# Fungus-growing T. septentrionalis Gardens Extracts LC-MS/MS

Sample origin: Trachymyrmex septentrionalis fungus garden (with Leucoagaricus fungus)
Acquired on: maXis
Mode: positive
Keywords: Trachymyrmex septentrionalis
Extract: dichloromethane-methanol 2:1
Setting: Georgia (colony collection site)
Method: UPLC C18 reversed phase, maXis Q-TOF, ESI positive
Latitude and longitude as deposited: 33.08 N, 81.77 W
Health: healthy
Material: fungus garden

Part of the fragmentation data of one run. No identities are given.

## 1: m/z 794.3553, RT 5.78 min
# Product m/z|Abundance
240.0913|114
274.9527|102
297.1953|93
346.0216|77
351.1794|91
352.2226|106
370.3041|87
394.8387|87
465.0632|100
483.2623|130
614.2242|81
626.9738|82
644.6201|91
672.2763|95
674.3072|102
675.3153|116
676.0306|77
713.1011|86
734.3324|302
735.3300|210
736.3259|102
794.3605|999

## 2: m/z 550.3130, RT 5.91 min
# Product m/z|Abundance
116.0748|176
123.1108|94
147.1193|125
162.1421|154
165.1342|118
175.1492|85
177.0897|143
215.1342|114
239.8760|173
253.0031|115
263.2448|223
302.1753|81
337.2735|999
338.2801|255
351.2108|115
389.1493|143
394.3988|85
420.9383|112
449.3539|122
461.2755|95
470.0576|85
494.0120|86

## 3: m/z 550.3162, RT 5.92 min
# Product m/z|Abundance
105.0643|79
115.9618|139
119.0818|128
121.1010|218
214.0502|95
217.0337|68
233.0657|78
247.8426|115
305.0901|68
315.2065|74
322.1446|82
337.2753|999
338.2943|200
339.2798|75
341.2475|96
342.1913|105
368.8484|60
379.7760|77
449.2313|45
455.1855|94
468.0849|103
547.3771|95

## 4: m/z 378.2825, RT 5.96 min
# Product m/z|Abundance
100.1073|120
105.0656|119
135.0810|999
136.0842|214
137.0893|42
339.2100|44
351.1376|44
378.2830|51

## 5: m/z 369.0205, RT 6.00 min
# Product m/z|Abundance
169.0865|534
172.8573|625
181.1055|275
200.9629|633
208.9640|313
251.0768|397
252.8879|503
253.0433|465
276.9783|519
292.9887|458
297.9649|366
310.0124|999
326.0173|297
327.1982|709
329.1395|442
330.2938|206
351.2452|610
359.2063|442
361.2431|397

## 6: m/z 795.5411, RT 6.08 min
# Product m/z|Abundance
132.9486|154
169.0034|97
312.1955|92
336.2031|111
481.2381|97
485.2524|81
495.1815|91
497.2699|98
540.9741|88
549.0374|155
569.0680|87
595.0756|155
604.7244|95
616.2906|94
691.9304|85
698.9684|84
711.9052|129
720.3268|103
729.9382|163
731.9232|157
734.1052|128
795.5398|999

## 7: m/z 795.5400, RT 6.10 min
# Product m/z|Abundance
104.1004|83
154.8927|82
184.0759|146
288.9172|106
313.1736|55
348.1951|57
355.2039|59
399.9796|56
408.1492|69
409.1175|68
425.7061|82
436.3714|91
471.1732|49
498.2782|79
523.1118|58
602.0248|89
642.0568|60
667.3754|68
713.2229|58
713.9415|58
721.0465|51
795.5384|999

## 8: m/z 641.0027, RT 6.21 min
# Product m/z|Abundance
133.0648|226
144.0749|261
166.0914|348
175.1442|199
177.1158|378
231.1614|174
235.1717|196
287.1939|159
321.9769|157
446.9130|152
477.0852|162
504.6621|271
515.1614|149
530.2346|226
538.1486|196
541.9790|157
583.0386|201
593.0465|166
602.0242|999
603.0262|330
618.5548|164
641.0027|234

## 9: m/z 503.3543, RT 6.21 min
# Product m/z|Abundance
156.9979|48
158.9078|35
164.0820|83
175.0745|48
175.1120|52
179.1071|62
189.0449|34
196.1101|34
252.1086|45
266.1519|34
288.9588|64
344.1842|46
352.2207|48
353.2038|38
363.1366|47
365.1192|33
380.8231|34
389.2525|53
389.2913|35
457.1623|31
496.1606|34
503.3549|999

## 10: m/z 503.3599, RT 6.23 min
# Product m/z|Abundance
136.9198|45
155.0246|61
167.9846|80
191.0648|52
195.1170|63
228.1423|72
236.9334|44
257.1055|42
257.1236|58
259.1207|93
293.1238|104
309.1900|63
323.1141|65
345.8086|51
359.2305|52
379.9901|49
394.1259|68
405.1984|54
408.2323|43
433.1760|82
501.2177|60
503.3582|999

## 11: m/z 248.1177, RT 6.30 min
# Product m/z|Abundance
123.0114|222
141.0228|817
152.9886|257
155.0371|141
157.0057|286
157.0580|159
158.1147|245
167.0035|292
177.0452|237
179.0667|130
185.0105|999
185.1322|237
187.0215|153
188.1120|188
203.0228|519
207.1314|173
221.0314|344
242.0383|185

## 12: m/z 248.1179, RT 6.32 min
# Product m/z|Abundance
123.0099|125
139.0049|112
141.0213|207
167.0011|844
168.0059|112
175.0382|132
176.1230|157
185.0116|999
202.9957|121
207.0202|134
221.0341|293
223.0915|50
230.1276|125

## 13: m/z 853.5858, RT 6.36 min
# Product m/z|Abundance
143.0326|31
175.1303|52
187.9131|41
228.1264|38
305.1357|63
317.0821|33
340.2032|27
350.8991|28
359.1426|28
369.2396|38
405.2116|32
446.8403|27
471.1606|28
479.2764|29
486.2267|45
514.0173|45
560.3425|33
683.6457|58
729.7185|38
795.1299|30
818.4914|35
853.5825|999

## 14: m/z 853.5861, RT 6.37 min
# Product m/z|Abundance
175.1338|39
177.1292|42
180.0948|39
199.9080|35
250.9258|31
258.9919|46
280.0211|34
283.0222|25
366.1424|34
369.2115|28
416.2168|26
474.2270|25
507.8378|22
565.0615|41
573.0544|27
650.2637|37
669.0573|29
681.2962|22
745.5170|31
768.5818|27
788.9737|27
853.5880|999

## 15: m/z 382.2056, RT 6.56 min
# Product m/z|Abundance
119.0609|134
131.0809|68
135.0764|40
136.0089|57
145.0835|101
150.9305|72
155.0177|157
157.0268|64
167.1058|48
189.9243|44
191.1424|999
192.1497|213
195.1024|83
210.0566|66
247.1151|78
262.9630|56
299.1598|76
309.1853|45
321.2095|92
322.1997|50
357.1569|65

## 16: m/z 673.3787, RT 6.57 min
# Product m/z|Abundance
101.0568|109
101.0926|101
121.1021|82
127.0732|112
129.0517|200
137.1379|82
155.0699|658
173.0803|999
211.1335|481
215.1399|98
217.1109|373
229.1398|129
233.0661|88
255.1569|297
256.1669|101
345.1474|149
346.1594|122
379.1709|90
401.2104|216
445.2520|84
552.2225|79
673.3803|209

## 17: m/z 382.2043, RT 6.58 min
# Product m/z|Abundance
123.0123|105
155.0174|446
163.1107|211
175.1096|146
191.1446|999
192.1431|332
194.8524|93
205.0977|138
210.0504|105
254.1339|86
280.9989|102
286.1858|138
293.1928|112
294.0674|111
296.0903|111
313.1921|95
314.2106|57
325.2374|62
327.1425|75
353.2108|130
372.2021|80
380.3481|87

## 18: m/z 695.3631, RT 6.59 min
# Product m/z|Abundance
131.0700|18
149.0581|14
177.1113|9
184.0736|10
193.1048|10
269.2934|10
281.1432|8
326.1101|12
330.1317|7
350.9532|10
355.0888|9
404.1816|11
404.2513|10
405.1917|9
450.2309|10
545.2681|10
556.2006|8
576.4073|10
602.0273|8
637.3138|12
693.2903|8
695.3593|999

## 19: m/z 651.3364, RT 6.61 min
# Product m/z|Abundance
101.0560|49
102.8803|42
128.0716|37
145.1026|32
166.0850|40
175.0165|51
177.1164|46
194.9386|46
201.9436|33
271.0407|32
287.1209|34
337.1139|36
347.1809|44
351.1593|36
352.6906|44
361.1981|34
361.7463|36
449.2347|37
471.2675|35
505.2697|32
508.1949|43
651.3348|999

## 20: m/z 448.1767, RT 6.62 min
# Product m/z|Abundance
175.1090|68
175.1359|67
184.7796|68
188.1152|60
197.0814|53
218.1521|56
233.1904|65
234.0379|61
245.1554|63
255.1755|75
260.2010|63
270.1906|65
287.1978|94
296.1455|53
303.0873|60
343.2744|60
399.3259|91
404.1862|669
405.1903|294
428.3454|59
445.3740|60
448.1754|999

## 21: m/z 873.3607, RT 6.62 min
# Product m/z|Abundance
404.1859|228
405.1859|55
448.1755|999
449.1792|231
450.1746|59

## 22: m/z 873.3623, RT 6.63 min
# Product m/z|Abundance
404.1875|298
405.1901|59
448.1765|999
449.1768|149
450.1756|69

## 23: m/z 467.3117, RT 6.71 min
# Product m/z|Abundance
149.1395|52
153.0899|107
173.1303|46
180.0245|45
187.0958|47
279.1390|60
282.9976|51
339.1768|52
341.1643|64
347.2141|52
357.1687|70
358.1834|53
375.1948|63
376.1512|63
376.1852|53
403.1796|79
407.2397|117
413.1694|54
425.2193|43
437.8839|51
465.2869|46
467.3124|999

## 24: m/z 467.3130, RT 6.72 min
# Product m/z|Abundance
126.0983|130
136.1066|58
153.0770|53
171.1169|82
205.0451|49
297.1302|122
317.0776|112
327.1617|82
331.1572|49
333.1565|76
339.1621|56
340.1690|77
347.1897|45
357.1737|318
359.0827|48
393.2009|187
394.1921|79
403.1674|91
405.1665|80
407.2509|91
465.3433|79
467.3098|999

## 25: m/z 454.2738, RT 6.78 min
# Product m/z|Abundance
121.0626|136
140.0376|114
155.0186|135
156.0022|114
161.0975|210
168.0645|76
169.0159|69
182.1898|132
185.1599|114
217.1211|93
239.1434|999
240.1526|204
256.1669|75
262.2584|73
323.2255|55
332.2070|151
344.0439|125
356.1332|111
369.3047|79
393.1875|87
396.2198|88
397.1151|61

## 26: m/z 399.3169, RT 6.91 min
# Product m/z|Abundance
108.0764|479
115.9567|645
117.9619|999
142.0191|507
148.0203|604
165.0875|777
180.9618|520
201.1535|541
247.9238|507
268.9351|576
270.9774|666
307.1106|645
308.1171|562
310.1357|589
311.9506|527
313.1528|604
316.1336|493
316.9417|694
341.1837|777
357.1478|930
359.1839|839
375.1627|770

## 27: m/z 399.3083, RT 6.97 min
# Product m/z|Abundance
101.0704|76
118.9655|61
125.9952|64
149.9842|58
155.0152|55
159.1259|93
178.1687|66
198.1420|65
252.9581|45
253.1501|79
262.1325|55
276.1193|79
289.9495|55
299.1581|49
331.9521|55
339.2254|52
341.1774|217
357.1547|58
359.1841|113
375.9579|50
397.2313|76
399.3073|999

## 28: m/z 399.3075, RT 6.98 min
# Product m/z|Abundance
125.0016|50
155.0136|51
184.0650|66
200.1432|61
204.9692|54
207.1044|48
219.0279|49
221.1344|57
290.9199|55
292.9185|65
307.1006|47
332.0088|51
341.1766|141
357.1526|164
358.1776|48
359.1888|53
375.1635|47
376.1509|46
377.2012|47
396.4106|56
397.3228|50
399.3082|999

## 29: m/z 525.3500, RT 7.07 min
# Product m/z|Abundance
153.0389|36
175.1297|26
233.1803|21
247.0773|22
250.1530|33
251.0203|21
291.2209|29
295.1811|22
326.2238|26
332.2088|21
335.3215|24
339.7205|23
347.1981|30
371.2363|23
373.2117|20
389.2614|27
469.8541|20
488.3170|20
522.3386|46
522.8293|27
523.3091|29
525.3497|999

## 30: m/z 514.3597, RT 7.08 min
# Product m/z|Abundance
117.0919|487
139.0770|184
170.1034|117
175.1320|253
197.1151|172
255.2000|150
313.1956|195
314.2025|287
331.2014|388
333.2195|167
356.1493|222
389.2538|999
390.2556|118
428.2480|130
445.2894|197
447.2973|851
448.2919|333
487.3224|184
505.2859|126
505.3326|286
506.3393|142
507.3372|117

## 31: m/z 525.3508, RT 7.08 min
# Product m/z|Abundance
150.1299|25
158.1209|28
173.0835|32
175.1286|35
207.1367|26
208.1402|24
220.9533|31
294.1800|22
313.1907|32
313.2138|34
314.1857|25
331.1997|33
354.1945|30
389.2480|38
425.2167|22
447.2931|54
449.2892|26
504.2020|30
505.3448|29
506.4162|24
522.3326|83
525.3495|999

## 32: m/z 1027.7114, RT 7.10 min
# Product m/z|Abundance
173.0707|40
186.0704|36
209.1140|38
233.1679|39
286.9279|36
314.1151|32
325.2369|37
381.1058|36
461.0851|37
507.2888|39
541.3194|40
601.8535|48
610.1548|44
649.3908|36
722.9420|59
724.1382|50
799.8126|44
806.5775|47
946.1689|50
991.6053|63
1026.1215|51
1027.7085|999

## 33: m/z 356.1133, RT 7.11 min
# Product m/z|Abundance
105.0703|78
107.0490|98
133.0625|647
147.0804|352
149.0303|101
151.0213|106
152.8330|80
167.9952|185
175.1105|290
179.9931|130
189.1288|154
190.1325|304
193.0664|81
207.0707|99
266.0594|146
300.0126|84
300.0576|185
301.0518|107
310.1214|142
323.1280|85
341.2013|80
356.1133|999

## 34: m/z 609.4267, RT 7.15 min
# Product m/z|Abundance
130.0790|47
140.0670|44
149.0922|47
149.1335|76
173.1083|57
197.1255|55
254.1485|68
275.1649|57
286.2209|44
298.1798|47
299.3020|45
307.2052|999
308.1676|75
308.2038|130
308.2715|45
309.2459|120
311.2935|87
316.1107|60
325.2158|143
399.1446|52
464.2723|65
549.3073|45

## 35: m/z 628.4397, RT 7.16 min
# Product m/z|Abundance
119.0838|40
147.1174|43
325.2103|999
326.2152|590
333.9600|43
343.2281|103
442.3276|42
625.0405|56
625.3702|42

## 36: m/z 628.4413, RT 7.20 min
# Product m/z|Abundance
325.2140|999
326.2178|174
327.2281|147

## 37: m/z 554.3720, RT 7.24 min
# Product m/z|Abundance
137.0049|71
180.0804|89
184.0315|69
245.1615|96
253.1451|77
277.0868|67
277.1374|87
292.1534|84
311.3085|114
313.2801|94
321.2205|87
329.1362|59
331.2132|120
389.2505|66
393.8968|75
412.3240|61
494.0855|69
495.2940|60
513.3196|72
539.2819|74
551.3651|98
554.3668|999

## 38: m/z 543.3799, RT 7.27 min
# Product m/z|Abundance
114.0550|194
116.9956|192
117.0914|377
171.1100|156
175.1348|350
197.1286|174
233.1763|315
250.1686|162
255.1465|162
313.2030|241
314.1985|194
331.2104|229
367.1506|156
368.2670|154
371.2364|201
389.2496|658
390.2500|251
447.2850|999
448.2986|280
503.3174|228
505.3313|356
506.3404|231

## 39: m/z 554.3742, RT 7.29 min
# Product m/z|Abundance
117.0911|47
123.1152|17
175.1329|42
177.1663|21
223.1730|20
234.1776|18
242.1177|15
293.2254|24
294.8679|15
331.2095|18
351.2366|16
389.2429|43
397.1335|15
413.0108|17
445.1694|19
447.2811|48
497.2807|38
498.3072|17
503.3002|24
505.3260|20
516.4445|14
554.3672|999

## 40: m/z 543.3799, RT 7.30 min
# Product m/z|Abundance
115.0742|184
117.0906|302
157.1217|227
175.1371|284
198.8662|137
234.1742|118
255.1629|118
256.1639|113
313.1989|548
331.2072|302
353.2206|129
371.2457|273
389.2491|724
429.2785|117
445.2772|198
447.2946|999
448.2870|109
487.3188|183
503.3194|181
505.3343|721
505.3759|191
506.3355|298

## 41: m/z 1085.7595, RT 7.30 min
# Product m/z|Abundance
117.0918|80
129.0573|48
175.1272|52
189.9558|39
196.8627|37
233.1957|46
288.1677|36
466.1431|38
474.7854|47
512.1721|43
575.4761|52
575.5115|57
648.6301|48
666.6481|214
667.6392|78
707.4146|46
762.5475|40
811.3578|47
881.0941|37
891.5462|58
1082.2137|41
1085.7556|999

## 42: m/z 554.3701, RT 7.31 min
# Product m/z|Abundance
157.1046|27
175.1389|24
185.0982|19
212.9571|24
233.1777|19
273.1613|21
331.2075|25
340.3242|26
371.2367|39
379.2332|18
389.2487|79
390.2564|30
426.6782|21
462.0294|17
489.8089|26
497.2915|37
505.3300|30
507.3296|20
523.2969|17
546.3630|18
551.3574|20
554.3739|999

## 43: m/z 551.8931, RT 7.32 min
# Product m/z|Abundance
102.0913|389
105.0701|369
117.0900|851
157.1217|384
159.1385|463
174.8209|472
175.1105|566
175.1363|915
197.1045|374
233.1745|600
278.1561|492
311.1917|433
313.1999|492
331.2178|999
389.2543|472
439.2698|521
445.2675|463
447.2917|792
481.2802|423
493.2595|413
505.3327|596
550.3406|389

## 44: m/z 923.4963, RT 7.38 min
# Product m/z|Abundance
146.9824|59
253.1046|78
276.9926|99
281.0066|68
289.1630|73
300.1179|70
316.1635|85
325.0127|84
339.2253|75
400.2433|63
411.3147|63
443.2248|68
463.2803|61
481.2968|380
482.2977|116
530.1673|59
548.3623|64
623.5066|68
642.8096|74
696.4956|76
921.9918|66
923.4997|999

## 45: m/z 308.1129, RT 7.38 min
# Product m/z|Abundance
114.0958|99
136.0199|44
155.0206|66
166.9887|234
167.9926|999
168.9851|124
176.9921|67
236.8773|51
258.8647|97
260.2442|60
268.1051|73
290.0883|68
308.1090|325

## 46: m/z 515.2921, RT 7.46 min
# Product m/z|Abundance
120.0490|221
127.0368|345
133.0302|221
139.0730|341
144.0643|476
167.0727|242
167.9905|327
174.0748|684
185.0997|234
193.1232|395
200.1293|662
203.1085|308
207.9899|356
221.1127|414
230.1361|874
231.1009|618
238.1415|999
239.0519|261
239.1478|372
286.2033|269
342.2607|794
398.3295|254

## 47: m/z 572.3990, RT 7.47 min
# Product m/z|Abundance
115.0745|182
117.0897|644
175.1335|939
233.1748|226
255.1594|257
266.1412|424
295.1929|200
313.2055|196
331.2166|466
333.2152|204
369.3554|310
389.2498|999
390.2524|224
447.2915|762
449.2838|200
486.2378|182
505.3372|650
561.3812|220
563.3656|248
563.3959|294
569.3527|285
570.3709|307

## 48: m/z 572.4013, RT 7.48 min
# Product m/z|Abundance
97.0648|139
108.0867|133
109.1021|139
117.0914|504
175.1369|179
186.1213|266
266.1377|154
291.1557|210
291.1906|155
331.2068|304
369.3561|162
371.1870|198
371.2471|218
386.0375|131
389.2548|999
390.2536|184
446.2697|180
447.2954|603
491.1392|170
505.3332|637
545.3660|175
563.3746|409

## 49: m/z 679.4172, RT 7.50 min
# Product m/z|Abundance
184.0726|12
187.1119|9
204.1216|11
219.1714|17
251.1229|8
329.1952|9
359.2051|9
364.1528|8
367.2903|9
377.1534|11
401.2450|12
417.1841|12
431.8735|10
472.2268|9
524.8050|9
527.2896|10
529.2974|9
561.3374|13
565.2501|10
618.3721|11
669.1969|9
679.4169|999

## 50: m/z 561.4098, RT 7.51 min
# Product m/z|Abundance
101.0950|275
105.0749|237
108.0848|260
115.0746|999
117.0917|612
137.1076|207
157.1189|904
159.1422|275
175.1337|667
176.1400|201
228.1573|175
231.1623|171
234.1872|211
239.1438|701
240.1468|572
261.1240|209
291.2216|228
307.2634|230
343.1995|222
425.3116|205
559.3341|203
559.4127|192

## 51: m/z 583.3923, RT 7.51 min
# Product m/z|Abundance
117.0915|29
173.0793|25
175.1286|14
225.0322|16
259.2381|16
269.1432|13
290.0151|16
293.1725|14
295.2157|16
331.2103|14
371.2538|13
389.2501|48
433.2182|16
447.2819|14
447.3046|17
448.2927|27
467.3683|13
505.3473|31
526.3644|13
558.0167|52
564.3882|17
583.3926|999

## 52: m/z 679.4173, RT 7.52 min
# Product m/z|Abundance
115.9690|36
121.0295|35
184.0733|97
186.0813|35
202.0370|35
210.0829|29
221.1909|31
323.1950|54
340.3247|33
342.0934|40
350.1794|40
351.2954|29
367.2350|31
369.2106|50
369.2747|39
379.2482|31
616.0516|32
621.3471|35
623.2946|34
655.3630|29
677.2870|50
679.4224|999

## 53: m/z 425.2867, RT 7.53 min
# Product m/z|Abundance
152.0391|140
155.0614|169
159.1158|101
161.1070|99
166.0679|97
199.1123|127
207.1215|111
219.0080|165
257.1546|110
262.0069|185
263.0250|93
267.1863|89
278.8056|92
292.0812|96
329.2513|99
343.1928|108
344.0819|99
344.1872|86
349.8647|93
384.2661|101
422.3830|110
425.2823|999

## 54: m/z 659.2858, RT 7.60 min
# Product m/z|Abundance
161.0626|17
208.2078|21
237.0637|15
267.0713|13
303.2371|15
311.1432|17
322.1431|21
323.1920|21
336.1749|13
342.2849|17
348.1237|20
371.2077|17
391.1649|19
431.4305|14
448.1503|13
502.4952|20
581.2823|18
582.2458|23
583.2494|40
609.0490|13
638.3807|15
659.2894|999

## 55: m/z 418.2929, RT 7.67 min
# Product m/z|Abundance
117.0699|130
133.0999|78
169.0000|170
197.0878|66
219.0937|135
239.1416|150
253.2458|113
259.0620|142
265.1256|125
293.1933|110
297.2190|154
304.1296|132
306.1667|511
328.1412|179
338.1996|110
362.2879|137
363.2307|51
365.0940|201
383.3097|100
418.2905|999

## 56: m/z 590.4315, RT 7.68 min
# Product m/z|Abundance
101.0955|155
108.0859|145
115.0797|447
117.0880|356
117.1098|207
139.8646|193
157.1228|582
175.1332|999
176.1369|140
216.1027|147
216.1338|158
233.1715|211
234.1561|195
234.1777|136
262.1133|174
262.1489|211
263.1443|214
304.1543|137
309.2225|144
474.2885|179
528.3297|147
530.3447|426

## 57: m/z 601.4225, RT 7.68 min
# Product m/z|Abundance
114.0581|188
117.0946|999
118.0938|232
157.1087|155
175.1366|360
233.1768|359
255.1568|240
313.2026|219
331.2119|391
332.2174|298
371.2505|183
372.2601|160
389.2485|684
390.2649|276
409.2680|191
447.2942|891
448.2994|241
503.3229|351
505.3354|417
506.3507|362
561.3552|210
564.3812|238

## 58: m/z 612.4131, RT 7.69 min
# Product m/z|Abundance
115.0750|23
117.0919|43
157.1031|21
167.9987|14
175.1332|23
225.0591|17
233.1750|15
271.1195|16
283.2633|18
313.1866|30
331.2236|23
390.2600|13
401.3384|20
447.2936|45
448.3090|18
453.3398|18
493.3630|18
505.3376|38
506.3341|16
561.3484|15
609.3459|16
612.4129|999

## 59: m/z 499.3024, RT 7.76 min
# Product m/z|Abundance
107.0838|24
130.0710|24
163.1142|33
165.8383|42
166.9090|29
167.9788|40
167.9945|35
209.1459|44
211.1495|33
212.0430|32
213.1013|26
216.0802|24
226.1236|29
241.1151|24
253.1934|28
269.1449|25
300.2017|32
330.1869|39
335.2224|67
396.9891|23
436.4698|35
499.3029|999

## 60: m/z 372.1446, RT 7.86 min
# Product m/z|Abundance
121.0634|108
121.0986|64
149.0952|147
150.1016|64
166.9840|148
167.9931|84
260.0188|373
261.0243|149
316.0836|999
317.0882|187
372.1417|581

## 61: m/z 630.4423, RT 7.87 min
# Product m/z|Abundance
99.0815|397
117.0898|244
157.1189|288
175.1346|474
186.1241|163
233.1676|331
259.1562|158
291.2106|241
331.2088|744
371.2414|403
389.2514|779
390.2481|547
447.2865|999
448.2959|265
503.3411|171
505.3311|799
561.3618|501
563.3772|527
563.4242|302
564.3813|206
619.4027|317
621.4300|196

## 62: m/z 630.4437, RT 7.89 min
# Product m/z|Abundance
108.0690|138
117.0900|984
175.1319|698
215.1682|167
233.1700|181
313.1944|200
331.2093|453
389.2510|805
429.2867|159
445.2744|256
447.2911|833
448.2986|253
460.2695|158
487.3268|205
505.3345|310
506.3319|518
517.2922|142
563.3735|999
564.4009|150
572.3866|132
621.4219|253
622.4133|245

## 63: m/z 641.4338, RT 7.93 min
# Product m/z|Abundance
103.0719|22
106.0615|19
115.0786|29
117.0914|23
157.1241|27
175.1300|23
215.1388|23
280.1217|28
282.2831|21
308.1768|29
311.2936|51
329.1587|21
334.1924|20
337.2333|26
356.1608|23
389.2526|39
446.2804|23
447.2942|51
607.3652|26
639.2905|25
639.3931|28
641.4389|999
